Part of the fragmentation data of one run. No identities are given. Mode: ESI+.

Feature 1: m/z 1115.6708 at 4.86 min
```
522.320; 100.0,
523.323; 36.4,
520.303; 17.7,
504.310; 11.5,
558.339; 11.5,
521.309; 8.8,
524.323; 7.8,
540.327; 7.7,
556.327; 7.4,
559.341; 7.3,
505.313; 6.1
```

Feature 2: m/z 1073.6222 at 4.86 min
```
522.322; 100.0,
462.263; 25.6,
523.328; 24.6,
520.300; 18.6,
504.315; 17.6,
540.332; 15.6,
480.278; 12.3,
498.285; 11.9,
558.338; 10.8,
516.289; 10.5,
481.277; 10.3,
524.320; 9.1,
521.311; 8.3,
337.251; 7.2
```

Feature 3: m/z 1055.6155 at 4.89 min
```
522.323; 100.0,
520.307; 94.8,
464.281; 72.3,
482.294; 43.7,
538.316; 34.9,
523.321; 29.8,
521.305; 28.8,
504.306; 21.8,
465.285; 20.6,
540.330; 18.0,
556.332; 16.8,
462.259; 15.6,
505.309; 14.3,
502.299; 14.1
```

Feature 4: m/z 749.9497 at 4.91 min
```
464.277; 100.0,
465.280; 31.4,
482.289; 29.2,
483.291; 9.6,
466.280; 8.4,
500.298; 6.1
```

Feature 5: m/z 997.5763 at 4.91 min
```
464.278; 100.0,
482.289; 32.8,
465.281; 26.0,
483.292; 8.1,
500.299; 7.8,
466.280; 4.7,
462.262; 4.2
```

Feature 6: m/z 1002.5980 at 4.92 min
```
464.279; 100.0,
482.289; 33.7,
465.282; 33.4,
483.292; 10.6,
466.279; 9.6,
500.299; 8.9
```

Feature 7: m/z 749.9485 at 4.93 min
```
464.279; 100.0,
482.289; 31.0,
465.283; 28.6,
483.292; 8.9,
466.280; 7.5,
500.301; 5.2
```

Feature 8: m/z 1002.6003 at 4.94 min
```
464.279; 100.0,
482.290; 33.4,
465.282; 31.1,
483.292; 10.9,
466.280; 9.2,
500.300; 8.3
```

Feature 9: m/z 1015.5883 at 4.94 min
```
464.278; 100.0,
482.290; 47.4,
465.284; 35.7,
480.274; 28.2,
462.263; 22.6,
498.285; 21.0,
483.292; 15.9,
522.286; 15.2,
500.298; 13.4,
516.294; 13.2,
517.326; 7.9,
463.262; 7.6,
481.279; 7.4,
466.285; 6.9
```

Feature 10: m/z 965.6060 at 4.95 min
```
430.294; 100.0,
412.281; 96.8,
466.313; 78.0,
448.302; 46.9,
464.280; 41.5,
413.285; 33.8,
431.299; 29.5,
449.304; 19.3,
467.318; 17.2,
337.249; 12.5,
465.279; 11.7,
482.285; 11.5,
432.296; 5.5,
483.291; 4.9
```

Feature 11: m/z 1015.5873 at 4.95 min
```
464.280; 100.0,
482.291; 42.4,
465.281; 35.3,
462.265; 27.4,
498.286; 24.0,
480.272; 23.6,
500.301; 20.5,
522.281; 18.6,
516.295; 15.4,
483.295; 14.6,
463.268; 10.4,
466.281; 8.9,
481.279; 8.9,
523.286; 6.5
```

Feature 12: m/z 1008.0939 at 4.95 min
```
464.280; 100.0,
482.293; 71.6,
500.296; 42.1,
999.577; 27.9,
522.281; 26.5,
465.287; 21.9,
1000.587; 17.4,
483.295; 16.7,
466.279; 13.9,
501.300; 12.2,
517.319; 10.4,
516.292; 9.6,
523.286; 8.8,
484.291; 8.0
```

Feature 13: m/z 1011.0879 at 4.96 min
```
464.280; 100.0,
482.291; 95.1,
500.299; 51.2,
999.590; 40.7,
522.283; 35.1,
516.298; 29.7,
498.280; 22.7,
1000.592; 21.5,
483.296; 21.4,
465.284; 21.0,
480.281; 17.4,
484.286; 16.3,
517.314; 13.6,
501.297; 10.6
```

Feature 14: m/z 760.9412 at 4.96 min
```
464.279; 100.0,
522.282; 56.1,
465.285; 38.4,
482.290; 33.8,
523.286; 18.6,
480.274; 11.1,
483.295; 10.1,
466.273; 9.3,
462.264; 8.9,
504.275; 8.1,
498.283; 8.1,
500.297; 8.1,
463.269; 5.9,
337.252; 4.8
```

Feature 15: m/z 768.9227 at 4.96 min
```
464.283; 100.0,
465.284; 29.3,
482.294; 28.4,
522.283; 17.5,
504.272; 10.7,
498.280; 8.4,
466.288; 6.6,
523.291; 5.7,
464.206; 5.5,
483.293; 4.9,
382.205; 4.6,
480.281; 4.3
```

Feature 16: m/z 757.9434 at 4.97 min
```
464.278; 100.0,
482.287; 33.7,
465.287; 24.7,
522.280; 21.5,
480.273; 18.0,
462.265; 17.5,
500.298; 9.1,
498.286; 8.0,
516.289; 7.4,
483.286; 7.1,
466.276; 6.9,
481.278; 5.8,
504.271; 5.8,
463.268; 4.8
```

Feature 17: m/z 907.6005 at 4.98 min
```
372.285; 100.0,
408.305; 98.5,
354.277; 78.4,
464.281; 54.5,
390.293; 43.7,
409.311; 39.0,
355.278; 27.4,
482.287; 21.7,
337.250; 14.8,
373.291; 12.5,
465.277; 9.9,
907.607; 9.3,
410.315; 9.2,
391.304; 8.2
```

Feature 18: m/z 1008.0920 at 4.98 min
```
464.278; 100.0,
482.284; 82.1,
465.283; 41.7,
999.605; 41.0,
483.287; 30.3,
522.266; 27.2,
500.300; 27.1,
1000.605; 19.6,
498.271; 17.2,
466.277; 16.8,
523.288; 13.7,
516.301; 13.2,
501.300; 12.7,
517.295; 11.9
```

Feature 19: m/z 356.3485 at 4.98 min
```
356.347; 100.0,
200.196; 54.9,
202.213; 35.5,
184.205; 17.2,
183.119; 8.3,
185.212; 5.1,
180.131; 5.0,
157.109; 5.0,
222.180; 4.5,
164.152; 4.3,
209.120; 4.2,
81.069; 4.1,
167.117; 4.1,
295.233; 4.1
```

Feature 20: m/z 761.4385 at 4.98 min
```
464.281; 100.0,
522.282; 36.4,
465.284; 25.2,
482.286; 23.4,
523.283; 12.9,
462.259; 9.3,
500.297; 8.5,
483.290; 8.5,
466.283; 7.9,
504.265; 6.7,
480.276; 6.4,
314.135; 4.9,
299.134; 4.3,
517.300; 4.2
```

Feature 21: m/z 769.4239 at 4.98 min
```
464.280; 100.0,
522.277; 37.8,
465.283; 34.0,
482.287; 24.6,
523.282; 16.3,
466.279; 14.5,
480.278; 6.2,
212.096; 5.9,
215.188; 5.8,
463.260; 5.7,
321.259; 5.1,
411.283; 5.1,
504.267; 4.9,
539.271; 4.8
```

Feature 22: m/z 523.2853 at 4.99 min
```
148.002; 100.0,
486.256; 29.5,
487.259; 12.4,
149.999; 6.2,
126.019; 6.0,
504.265; 4.8
```

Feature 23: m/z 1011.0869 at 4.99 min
```
482.291; 100.0,
464.281; 99.4,
500.302; 50.8,
999.591; 36.6,
498.290; 35.7,
465.282; 33.8,
522.284; 30.8,
516.299; 28.8,
480.281; 26.8,
483.288; 24.0,
462.265; 16.2,
1000.605; 16.2,
499.284; 14.0,
466.281; 12.6
```

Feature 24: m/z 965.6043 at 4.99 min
```
464.277; 100.0,
475.166; 49.1,
466.194; 26.5,
482.293; 20.0,
465.280; 16.2,
476.167; 11.2,
299.141; 10.1,
466.284; 9.3,
467.194; 9.2,
937.330; 7.0,
500.283; 5.5,
761.293; 4.6
```

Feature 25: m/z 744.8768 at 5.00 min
```
464.277; 100.0,
147.076; 63.0,
488.254; 29.1,
482.280; 25.2,
260.152; 23.8,
465.277; 16.4,
489.254; 14.1,
466.280; 12.4,
130.050; 12.1,
120.078; 11.3,
476.275; 10.8,
213.158; 9.8,
462.260; 8.9,
483.293; 8.6
```

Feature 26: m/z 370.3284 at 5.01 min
```
370.326; 100.0,
216.193; 28.7,
200.197; 27.6,
198.182; 10.1,
201.209; 8.8,
228.046; 6.6,
81.043; 6.5,
195.057; 6.3,
216.161; 6.2,
141.070; 5.6,
74.018; 5.2,
147.069; 5.2,
140.038; 5.1,
321.178; 4.9
```

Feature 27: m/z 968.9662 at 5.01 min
```
464.274; 100.0,
482.286; 70.4,
465.279; 47.9,
475.163; 42.5,
937.319; 32.0,
500.299; 29.0,
466.194; 18.1,
501.305; 15.7,
484.300; 12.9,
483.293; 9.9,
761.298; 9.3,
522.286; 9.0,
466.295; 8.3,
938.287; 7.7
```

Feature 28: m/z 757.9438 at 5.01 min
```
464.279; 100.0,
465.280; 26.2,
482.288; 23.6,
522.283; 21.9,
462.262; 21.5,
480.274; 18.7,
498.290; 14.7,
500.302; 13.2,
475.167; 12.4,
483.288; 9.8,
466.281; 8.0,
299.137; 6.8,
523.286; 6.8,
204.100; 6.4
```

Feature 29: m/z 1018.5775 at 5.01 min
```
464.282; 100.0,
482.287; 72.9,
516.307; 48.4,
500.307; 45.3,
498.283; 43.2,
480.272; 36.0,
1015.599; 34.8,
483.299; 27.7,
522.279; 27.1,
517.334; 26.0,
465.288; 25.7,
517.286; 22.4,
999.614; 21.8,
501.304; 20.7
```

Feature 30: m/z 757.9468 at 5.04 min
```
464.274; 100.0,
482.289; 35.5,
465.277; 30.7,
462.259; 27.7,
475.166; 26.7,
480.279; 20.8,
498.274; 14.6,
299.134; 14.4,
500.292; 10.3,
516.295; 9.8,
522.283; 8.1,
481.277; 7.8,
483.282; 7.0,
126.020; 6.0
```

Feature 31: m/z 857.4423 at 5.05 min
```
204.094; 100.0,
516.281; 69.1,
333.140; 48.2,
385.241; 43.7,
517.282; 36.0,
464.274; 29.5,
315.127; 27.1,
133.060; 24.7,
314.171; 20.6,
816.390; 20.5,
357.253; 20.1,
205.105; 18.6,
462.259; 18.0,
446.221; 16.7
```

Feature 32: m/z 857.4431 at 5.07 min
```
204.097; 100.0,
516.278; 97.6,
333.136; 68.6,
385.238; 51.0,
464.282; 37.3,
517.278; 34.8,
254.143; 26.0,
816.385; 22.4,
488.293; 21.6,
272.158; 21.0,
446.223; 20.0,
315.127; 18.2,
243.132; 17.7,
133.055; 17.3
```

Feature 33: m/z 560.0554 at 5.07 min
```
136.074; 100.0,
201.121; 96.2,
229.121; 69.8,
438.315; 58.2,
86.094; 55.5,
277.216; 41.0,
228.126; 38.4,
518.294; 36.8,
200.141; 34.0,
503.295; 32.6,
175.117; 31.8,
504.284; 31.2,
464.282; 29.6,
397.307; 27.2
```

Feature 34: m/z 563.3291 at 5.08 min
```
438.319; 100.0,
563.336; 65.2,
126.022; 63.1,
277.211; 47.9,
129.100; 29.9,
437.331; 27.3,
121.098; 27.1,
379.242; 26.7,
136.074; 26.2,
439.322; 26.0,
361.240; 21.3,
144.103; 21.2,
259.198; 19.2,
119.083; 18.8
```

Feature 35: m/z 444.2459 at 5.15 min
```
138.090; 100.0,
251.169; 29.2,
207.151; 25.7,
140.106; 20.7,
122.058; 19.4,
120.079; 15.9,
130.045; 9.4,
84.042; 9.3,
145.095; 8.6,
279.176; 8.2,
148.060; 8.1,
235.142; 8.0,
95.084; 7.9,
149.058; 7.0
```

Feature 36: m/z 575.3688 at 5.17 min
```
504.309; 100.0,
505.315; 39.7,
522.321; 33.8,
379.288; 31.4,
145.102; 27.4,
126.022; 25.1,
502.294; 21.2,
129.100; 20.2,
250.112; 18.3,
255.207; 17.2,
120.079; 16.6,
173.128; 16.6,
253.198; 13.7,
139.077; 12.8
```

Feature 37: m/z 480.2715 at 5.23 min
```
126.022; 100.0,
185.130; 38.5,
176.105; 34.8,
208.064; 34.2,
133.098; 31.7,
173.129; 28.0,
159.112; 23.6,
158.095; 22.5,
131.085; 22.2,
135.115; 21.8,
175.145; 21.7,
145.100; 21.4,
339.273; 21.4,
157.096; 21.0
```

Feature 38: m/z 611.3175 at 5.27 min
```
433.329; 100.0,
434.330; 43.8,
415.315; 31.4,
201.120; 30.3,
271.204; 22.4,
109.100; 11.8,
397.310; 11.3,
269.183; 10.6,
285.173; 9.9,
435.338; 9.8,
416.319; 9.7,
86.097; 9.0,
187.142; 8.4,
297.215; 7.4
```

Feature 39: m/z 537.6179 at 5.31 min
```
201.122; 100.0,
136.078; 23.6,
217.083; 13.5,
502.254; 13.5,
520.268; 13.1,
380.143; 11.8,
129.102; 11.2,
202.124; 10.7,
481.282; 10.3,
156.105; 9.5,
520.302; 9.5,
236.057; 8.7,
502.293; 8.4,
201.094; 8.1
```

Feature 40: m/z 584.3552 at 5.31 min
```
130.050; 100.0,
162.022; 18.9,
401.284; 18.8,
129.103; 17.7,
558.009; 15.6,
88.038; 14.3,
173.130; 13.9,
215.135; 12.6,
545.294; 11.9,
184.074; 11.3,
185.131; 10.2,
215.172; 10.1,
109.098; 9.3,
159.086; 9.2
```

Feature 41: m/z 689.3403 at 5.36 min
```
462.263; 100.0,
337.250; 44.8,
192.064; 29.6,
463.262; 28.7,
227.140; 14.6,
319.238; 14.1,
126.021; 12.5,
146.059; 12.3,
174.054; 10.7,
208.061; 8.7,
209.127; 8.4,
338.261; 7.9,
464.259; 7.3,
193.067; 7.1
```

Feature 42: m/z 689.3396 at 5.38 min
```
462.262; 100.0,
337.250; 64.4,
192.065; 31.2,
463.266; 29.7,
146.057; 22.5,
355.254; 20.2,
227.139; 18.1,
319.238; 12.7,
174.054; 11.2,
120.081; 10.7,
199.147; 10.2,
337.209; 9.5,
208.058; 9.1,
356.265; 9.0
```

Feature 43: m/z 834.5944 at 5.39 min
```
426.316; 100.0,
373.269; 56.2,
427.320; 24.2,
355.260; 21.2,
817.571; 18.4,
374.272; 15.4,
391.277; 10.8,
818.570; 10.8,
356.261; 4.1
```

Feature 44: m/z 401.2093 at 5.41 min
```
222.183; 100.0,
280.170; 21.8,
262.176; 15.4,
280.127; 13.2,
223.188; 12.6,
281.164; 10.2,
246.184; 9.6,
206.185; 8.1,
150.088; 7.7,
298.214; 7.5,
239.126; 6.9,
212.145; 6.9,
239.150; 6.8,
134.056; 6.1
```

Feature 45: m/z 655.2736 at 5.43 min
```
110.071; 100.0,
120.079; 88.4,
129.093; 86.1,
295.105; 80.3,
159.087; 76.7,
187.098; 68.6,
199.108; 66.8,
165.090; 63.2,
229.074; 58.8,
167.081; 52.9,
226.110; 50.2,
217.071; 43.5,
131.082; 41.2,
187.057; 40.8
```

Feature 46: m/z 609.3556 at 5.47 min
```
433.327; 100.0,
109.101; 41.9,
271.203; 31.6,
434.331; 26.2,
127.112; 22.0,
145.120; 21.2,
184.071; 18.3,
141.016; 15.6,
289.213; 15.4,
415.319; 14.1,
269.188; 14.0,
287.202; 11.7,
129.103; 11.3,
315.235; 10.9
```

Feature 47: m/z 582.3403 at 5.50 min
```
184.070; 100.0,
297.120; 22.5,
129.101; 19.4,
201.120; 15.7,
239.179; 11.3,
162.022; 11.2,
136.074; 10.9,
110.070; 9.7,
293.120; 9.2,
138.018; 8.9,
349.282; 8.6,
240.131; 8.0,
185.067; 7.4,
86.096; 7.3
```

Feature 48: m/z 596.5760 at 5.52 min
```
235.105; 100.0,
263.100; 39.8,
236.107; 23.5,
129.102; 22.4,
284.171; 19.6,
364.151; 16.2,
240.133; 14.8,
468.291; 11.2,
368.190; 10.2,
318.142; 9.9,
266.160; 9.2,
110.071; 9.0,
120.080; 8.9,
381.314; 8.7
```

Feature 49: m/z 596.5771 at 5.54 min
```
235.106; 100.0,
263.101; 45.4,
129.100; 26.5,
284.170; 19.9,
236.107; 18.7,
363.301; 17.4,
141.101; 16.3,
526.326; 15.5,
544.348; 15.5,
240.133; 14.9,
120.079; 14.0,
169.094; 12.6,
364.143; 11.9,
110.068; 10.7
```

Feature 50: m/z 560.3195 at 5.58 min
```
184.073; 100.0,
136.073; 24.5,
201.120; 15.4,
506.325; 13.3,
229.114; 12.6,
183.108; 10.9,
542.323; 9.2,
159.087; 9.1,
129.099; 8.7,
260.142; 6.8,
518.290; 6.2,
86.094; 6.1,
120.079; 5.5,
129.067; 5.1
```

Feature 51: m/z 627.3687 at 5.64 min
```
415.317; 100.0,
416.316; 29.3,
397.302; 27.1,
305.215; 16.7,
129.102; 14.5,
201.158; 13.3,
417.324; 12.3,
133.106; 12.2,
624.032; 11.8,
239.159; 10.7,
215.176; 10.5,
189.158; 10.2,
145.098; 9.8,
203.183; 9.5
```

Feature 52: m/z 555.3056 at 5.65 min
```
555.310; 100.0,
333.203; 63.3,
85.029; 44.3,
189.161; 39.8,
144.101; 36.3,
203.177; 30.3,
130.087; 26.9,
119.085; 25.2,
274.110; 19.6,
164.036; 18.7,
201.163; 17.8,
334.211; 17.7,
148.001; 17.3,
184.067; 16.9
```

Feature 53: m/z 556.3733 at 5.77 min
```
556.378; 100.0,
175.116; 45.5,
272.133; 30.5,
255.109; 25.5,
268.228; 22.0,
158.091; 21.5,
211.203; 16.0,
212.103; 15.0,
87.057; 13.7,
238.082; 11.0,
554.242; 10.8,
213.080; 10.1,
159.093; 9.9,
240.232; 9.2
```

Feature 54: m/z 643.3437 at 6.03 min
```
467.310; 100.0,
468.309; 29.5,
151.076; 15.1,
129.101; 15.0,
643.344; 13.9,
554.244; 8.2,
258.120; 5.7,
159.094; 5.7,
317.232; 5.1,
215.107; 4.7,
227.140; 4.7,
136.073; 4.6,
218.111; 4.2,
242.149; 4.2
```

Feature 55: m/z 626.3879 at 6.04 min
```
623.028; 100.0,
397.311; 40.2,
624.037; 24.3,
398.310; 23.8,
110.071; 11.6,
135.114; 11.6,
177.088; 10.9,
151.072; 10.8,
159.115; 10.8,
184.068; 10.2,
86.093; 9.8,
393.969; 9.8,
218.200; 9.3,
369.222; 9.2
```

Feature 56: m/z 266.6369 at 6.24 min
```
184.074; 100.0,
104.107; 55.5,
112.991; 24.4,
216.980; 23.4,
125.001; 23.4,
131.003; 20.0,
190.961; 18.5,
162.947; 15.4,
228.979; 14.0,
172.952; 11.1,
192.954; 10.7,
136.935; 10.2,
198.961; 9.9,
98.988; 8.9
```

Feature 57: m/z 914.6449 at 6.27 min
```
494.322; 100.0,
495.319; 30.1,
184.072; 23.3,
496.329; 11.4,
104.107; 9.4,
337.263; 9.3,
494.250; 7.5,
516.301; 5.9,
440.265; 5.8,
494.096; 5.7,
338.271; 4.9,
129.101; 4.5,
457.241; 4.4,
473.709; 4.1
```

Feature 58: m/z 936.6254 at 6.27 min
```
516.304; 100.0,
517.311; 33.3,
457.219; 27.2,
494.322; 23.9,
337.266; 13.6,
518.320; 12.5,
357.169; 9.6,
495.331; 8.3,
500.269; 7.9,
339.277; 7.5,
104.103; 7.3,
327.197; 7.3,
109.118; 7.2,
86.100; 6.9
```

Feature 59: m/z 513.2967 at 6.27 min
```
457.231; 100.0,
104.107; 63.4,
337.257; 12.0,
146.980; 10.3,
311.251; 6.9,
263.235; 6.7,
129.101; 5.8,
462.268; 5.0,
126.022; 4.8,
104.074; 4.7,
458.227; 4.2
```

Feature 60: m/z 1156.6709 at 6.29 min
```
337.274; 100.0,
478.296; 89.4,
338.276; 26.0,
479.300; 22.4
```

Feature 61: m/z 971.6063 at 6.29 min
```
494.319; 100.0,
495.324; 35.5,
337.270; 24.3,
263.238; 13.6,
280.259; 11.8,
104.108; 9.7,
175.128; 8.5,
317.186; 8.3,
298.269; 8.1,
136.073; 7.7,
385.276; 7.2,
143.121; 7.0,
160.116; 6.7,
356.194; 6.4
```

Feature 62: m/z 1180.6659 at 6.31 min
```
502.289; 100.0,
361.270; 90.0,
362.274; 25.0,
503.295; 24.2,
504.295; 5.5
```

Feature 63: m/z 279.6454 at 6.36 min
```
184.072; 100.0,
125.000; 40.8,
240.097; 23.0,
112.992; 21.5,
190.962; 19.7,
216.975; 17.5,
228.977; 17.3,
181.024; 16.8,
104.106; 16.7,
154.942; 15.4,
180.952; 14.4,
172.952; 12.3,
136.926; 10.4,
257.110; 9.7
```

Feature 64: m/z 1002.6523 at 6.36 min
```
184.072; 100.0,
520.337; 89.1,
521.340; 73.0,
482.322; 47.5,
522.342; 16.7,
185.075; 14.7,
483.327; 12.4,
1002.654; 10.6,
526.293; 9.5,
478.289; 6.7
```

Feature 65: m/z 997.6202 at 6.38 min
```
520.343; 100.0,
184.073; 83.4,
521.343; 29.9,
482.324; 7.3,
478.294; 5.2,
185.076; 5.0,
522.348; 4.2
```

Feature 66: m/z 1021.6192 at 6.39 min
```
184.071; 100.0,
544.332; 75.6,
520.333; 34.6,
545.337; 22.5,
521.334; 11.0,
482.317; 5.7,
546.328; 4.5,
542.317; 4.1
```

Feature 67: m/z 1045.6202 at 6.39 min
```
184.072; 100.0,
544.340; 81.7,
568.339; 42.4,
520.339; 32.6,
545.341; 28.6,
569.340; 15.4,
521.343; 10.2,
566.320; 7.9,
185.075; 7.3,
542.321; 4.9,
546.346; 4.3
```

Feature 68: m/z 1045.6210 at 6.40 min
```
184.071; 100.0,
544.335; 47.3,
520.342; 28.1,
568.334; 18.6,
545.329; 17.9,
542.325; 8.8,
569.339; 8.6,
526.309; 5.9,
521.348; 5.2,
337.272; 5.1,
478.303; 4.9,
502.296; 4.8,
566.328; 4.5,
526.261; 4.4
```

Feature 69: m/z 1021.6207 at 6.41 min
```
184.071; 100.0,
520.333; 72.0,
337.269; 63.6,
521.339; 33.5,
544.328; 31.3,
502.287; 21.7,
545.339; 16.4,
542.320; 14.9,
494.324; 13.7,
361.273; 11.7,
338.275; 11.4,
478.305; 8.8,
526.284; 8.7,
189.084; 8.1
```

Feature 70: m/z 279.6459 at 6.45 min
```
184.071; 100.0,
104.106; 45.0,
112.989; 29.1,
216.978; 24.7,
125.000; 23.6,
228.977; 20.0,
136.931; 17.6,
198.965; 15.5,
180.958; 15.0,
154.940; 14.9,
185.073; 13.9,
162.947; 13.7,
192.961; 10.9,
131.000; 9.5
```

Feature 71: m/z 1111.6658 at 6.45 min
```
544.339; 100.0,
568.334; 83.3,
545.337; 31.6,
1111.662; 30.4,
104.106; 27.2,
569.336; 24.5,
184.072; 15.5,
542.320; 11.7,
520.344; 10.8,
590.314; 10.5,
591.321; 8.1,
1109.644; 6.4,
566.323; 6.0,
570.339; 5.7
```

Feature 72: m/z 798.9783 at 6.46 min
```
104.108; 100.0,
542.318; 49.6,
520.330; 27.1,
184.073; 21.4,
566.321; 20.7,
544.332; 13.1,
543.323; 13.0,
521.339; 11.6,
105.109; 9.8,
520.270; 8.8,
483.247; 7.7,
568.347; 5.5,
361.108; 4.9,
315.172; 4.7
```

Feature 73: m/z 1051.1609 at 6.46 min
```
520.337; 100.0,
544.333; 62.7,
542.316; 45.4,
521.338; 24.1,
545.336; 21.4,
543.326; 16.3,
1039.700; 9.1,
522.331; 9.0,
568.339; 5.4,
520.262; 4.7,
570.330; 4.3,
1040.686; 4.3
```

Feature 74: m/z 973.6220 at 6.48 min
```
520.338; 100.0,
521.340; 25.2,
184.072; 13.4,
522.344; 7.3,
104.108; 4.0
```

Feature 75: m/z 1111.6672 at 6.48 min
```
313.272; 100.0,
454.291; 55.2,
314.276; 22.5,
455.297; 16.2,
544.334; 7.6,
520.343; 7.3,
456.301; 5.3,
568.340; 4.6
```

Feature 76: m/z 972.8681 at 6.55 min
```
518.319; 100.0,
520.339; 98.8,
496.337; 70.4,
521.349; 35.0,
519.325; 34.0,
497.344; 24.1,
184.072; 16.5,
318.302; 16.0,
454.297; 14.4,
175.121; 10.5,
496.285; 9.3,
488.259; 8.8,
559.297; 7.6,
317.188; 6.2
```

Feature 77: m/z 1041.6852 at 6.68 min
```
546.355; 100.0,
496.340; 97.9,
1041.691; 40.7,
497.343; 31.6,
547.357; 27.6,
104.107; 19.3,
184.073; 16.3,
498.341; 8.0,
548.362; 7.9,
649.457; 4.9
```

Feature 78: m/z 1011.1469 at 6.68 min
```
518.322; 100.0,
496.339; 80.6,
104.106; 33.9,
497.346; 22.1,
519.329; 11.9,
1011.146; 10.2,
520.322; 8.4
```

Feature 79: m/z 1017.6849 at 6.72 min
```
496.339; 100.0,
522.355; 78.2,
184.073; 59.5,
1017.688; 42.6,
497.341; 26.0,
523.359; 21.7,
518.321; 18.6,
104.107; 11.6,
519.324; 8.8,
498.342; 6.0,
520.337; 4.7
```

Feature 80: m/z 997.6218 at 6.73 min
```
184.072; 100.0,
522.353; 94.2,
496.339; 40.1,
518.320; 33.0,
497.339; 28.0,
498.342; 16.3,
480.305; 12.7,
523.357; 12.7,
104.107; 10.2,
519.324; 8.4,
520.335; 8.2,
185.077; 6.0,
462.293; 5.1,
481.307; 4.6
```

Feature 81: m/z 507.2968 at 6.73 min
```
184.073; 100.0,
475.210; 54.9,
104.106; 48.1,
496.335; 27.1,
195.003; 20.7,
313.272; 20.5,
476.214; 14.4,
228.977; 13.1,
339.285; 12.5,
477.213; 8.9,
457.203; 8.7,
478.314; 7.6,
258.106; 7.5,
415.217; 7.0
```

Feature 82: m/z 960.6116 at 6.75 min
```
480.308; 100.0,
339.288; 42.2,
481.311; 26.1,
462.298; 21.1,
340.292; 8.8,
463.298; 5.2,
419.256; 5.0,
522.356; 5.0,
482.314; 4.9
```

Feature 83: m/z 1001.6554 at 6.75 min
```
522.355; 100.0,
184.073; 61.6,
523.359; 27.0,
518.323; 9.6,
524.364; 5.0,
520.341; 4.7,
519.326; 4.2,
496.346; 4.1,
185.077; 4.1
```

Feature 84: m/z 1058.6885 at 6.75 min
```
480.307; 100.0,
481.317; 26.5,
462.297; 26.0,
339.289; 20.8,
184.072; 17.4,
574.319; 9.2,
389.302; 8.5,
496.338; 7.6,
340.287; 6.2,
463.305; 6.0,
518.326; 5.6,
570.358; 5.6,
523.362; 5.5,
544.330; 5.3
```

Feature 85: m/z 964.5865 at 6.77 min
```
480.312; 100.0,
339.291; 87.9,
496.340; 65.2,
462.290; 39.7,
184.072; 31.9,
481.314; 30.2,
313.270; 25.0,
482.326; 17.8,
522.354; 17.1,
438.306; 16.7,
497.346; 15.9,
308.295; 15.4,
463.299; 11.2,
544.324; 10.5
```

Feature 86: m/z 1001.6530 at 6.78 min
```
518.322; 100.0,
184.073; 47.5,
313.275; 41.4,
519.332; 31.8,
522.360; 26.7,
480.306; 18.3,
481.309; 13.9,
104.109; 12.6,
496.344; 12.1,
523.373; 11.0,
512.298; 10.6,
449.269; 9.9,
520.329; 9.6,
327.282; 8.8
```

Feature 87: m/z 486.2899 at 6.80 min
```
313.272; 100.0,
155.011; 17.4,
98.984; 15.4,
314.276; 15.1,
95.085; 6.9,
239.235; 6.5,
109.100; 5.1,
257.249; 4.8,
315.283; 4.4
```

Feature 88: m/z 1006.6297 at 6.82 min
```
522.355; 100.0,
523.357; 45.9,
184.072; 14.8,
104.109; 12.2,
524.361; 8.0,
522.262; 4.3,
496.337; 4.2
```

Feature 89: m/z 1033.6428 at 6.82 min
```
522.353; 100.0,
523.354; 31.2,
184.073; 15.1,
104.107; 11.2,
544.331; 9.2,
524.356; 7.3
```

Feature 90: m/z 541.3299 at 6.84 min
```
485.262; 100.0,
104.107; 77.7,
339.290; 6.5,
105.110; 6.1,
486.269; 6.1,
504.344; 6.0,
146.980; 5.4
```

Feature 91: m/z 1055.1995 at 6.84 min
```
522.356; 100.0,
523.358; 40.5,
544.337; 27.7,
1043.698; 18.7,
1044.708; 8.6,
545.340; 7.7,
524.368; 6.6,
104.107; 5.6,
1045.712; 5.4
```

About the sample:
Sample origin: Mus musculus
Acquired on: maXis
Background: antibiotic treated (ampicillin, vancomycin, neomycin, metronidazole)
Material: jejunum
Extract: methanol-water (7:3)
Treatment: gavage of Tyrosocholic acid
Health: healthy
Method: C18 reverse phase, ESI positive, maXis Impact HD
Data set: Antibiotic Mice All Tissue
Repository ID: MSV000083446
